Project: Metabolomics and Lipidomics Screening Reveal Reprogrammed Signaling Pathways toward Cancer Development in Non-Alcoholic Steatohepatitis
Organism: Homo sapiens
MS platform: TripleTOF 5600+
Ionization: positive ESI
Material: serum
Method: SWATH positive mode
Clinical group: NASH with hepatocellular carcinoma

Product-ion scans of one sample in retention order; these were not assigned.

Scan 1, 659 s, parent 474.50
215.1277 14
221.0868 19
341.0174 49
342.0158 13
343.0156 13
345.1424 100
346.1464 21
369.1221 13
429.0909 21
430.0890 15
445.1138 34
446.1205 13
459.1755 13
460.2439 16
462.2625 12
467.2207 13
469.1508 11
470.2263 39

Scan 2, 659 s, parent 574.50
343.1657 79
344.1713 19
375.1782 46
391.1492 38
465.2218 11
466.2308 12
467.2409 11
551.2096 45
552.2194 16
553.2136 13
553.3505 10
554.2551 37
555.2401 11
560.2758 11
567.1817 100
568.1871 25
569.1844 14
569.3380 10

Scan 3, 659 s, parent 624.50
221.0807 18
355.0702 62
356.0681 20
357.0661 14
604.3563 16
605.1257 18
605.2914 16
609.2483 20
610.1802 100
611.1779 76
612.1729 35
613.3051 16
614.1733 26
617.2401 16
619.2364 71
620.2408 40
621.2903 16
622.2578 19

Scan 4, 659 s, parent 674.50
464.2805 27
480.2661 15
514.1764 18
649.2437 100
650.2504 44
651.2554 24
653.3210 25
655.3076 22
656.2837 16
658.3328 18
659.3657 14
663.2531 19
664.3243 41
665.3300 27
667.3437 13
669.3031 24
670.3048 20
671.2798 14

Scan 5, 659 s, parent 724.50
421.0431 21
608.1323 28
610.1298 24
625.1336 25
671.2458 27
687.2018 81
688.2167 37
703.2574 48
704.2656 25
704.3790 43
705.3737 21
706.2645 23
708.4210 32
709.2525 29
719.2335 100
720.2375 38
720.4357 28
722.3555 25

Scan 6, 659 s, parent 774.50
711.3470 22
752.2849 36
753.2963 25
755.3151 28
755.3864 25
756.2844 36
757.2390 36
758.2247 71
759.2094 28
760.2153 33
760.4333 21
764.1227 29
764.4693 100
765.3331 35
765.4560 54
767.3699 22
768.4351 22
772.4601 42

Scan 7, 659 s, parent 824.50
551.4915 51
801.3952 84
805.3997 47
807.3733 56
808.3879 100
809.4925 56
811.3868 78
813.2957 47
814.4318 44
816.3926 50
817.4434 81
818.4406 62
819.4450 44
820.1240 44
820.3939 56
821.3293 72
822.3502 47
822.4850 69

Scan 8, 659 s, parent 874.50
551.5120 37
808.4005 35
842.1006 34
851.5153 40
852.9049 34
853.4617 30
855.4451 61
860.4164 65
860.9248 27
861.3566 31
861.4756 46
862.4877 50
865.4141 29
867.4631 40
868.5026 54
869.4153 100
870.4034 35
871.4080 52

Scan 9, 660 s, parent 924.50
904.5339 96
905.5061 55
906.1790 62
906.2494 75
907.5031 75
908.2731 76
908.8300 76
909.7644 69
910.5142 62
911.5226 100
913.4218 100
916.3932 66
917.2700 55
918.6459 52
920.0846 62
921.2330 52
921.3398 73
921.4937 80

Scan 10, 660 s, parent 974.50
947.0653 42
954.2018 79
954.5334 47
955.2452 97
955.4499 52
957.5594 78
958.3907 81
960.4609 42
961.3564 58
963.5075 52
965.5212 95
965.8366 42
968.4347 47
970.5086 100
971.3223 64
972.2418 40
972.5867 63
974.4999 100

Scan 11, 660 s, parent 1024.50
992.3741 44
1000.2570 44
1004.2674 50
1006.6273 61
1007.5259 53
1009.5434 50
1010.3227 100
1011.4183 44
1012.1359 44
1012.6166 100
1012.8745 76
1014.5817 50
1015.0197 78
1016.6221 84
1018.4052 45
1021.6238 73
1022.5334 51
1022.6459 42

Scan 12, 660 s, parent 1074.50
1044.6298 37
1050.5078 45
1050.8512 40
1051.2782 50
1054.5809 50
1058.6527 45
1060.6652 73
1062.6339 38
1065.6125 63
1066.3678 45
1066.5908 85
1067.0688 60
1067.4656 38
1067.9315 100
1069.4229 38
1069.5718 55
1070.5099 61
1072.4639 38
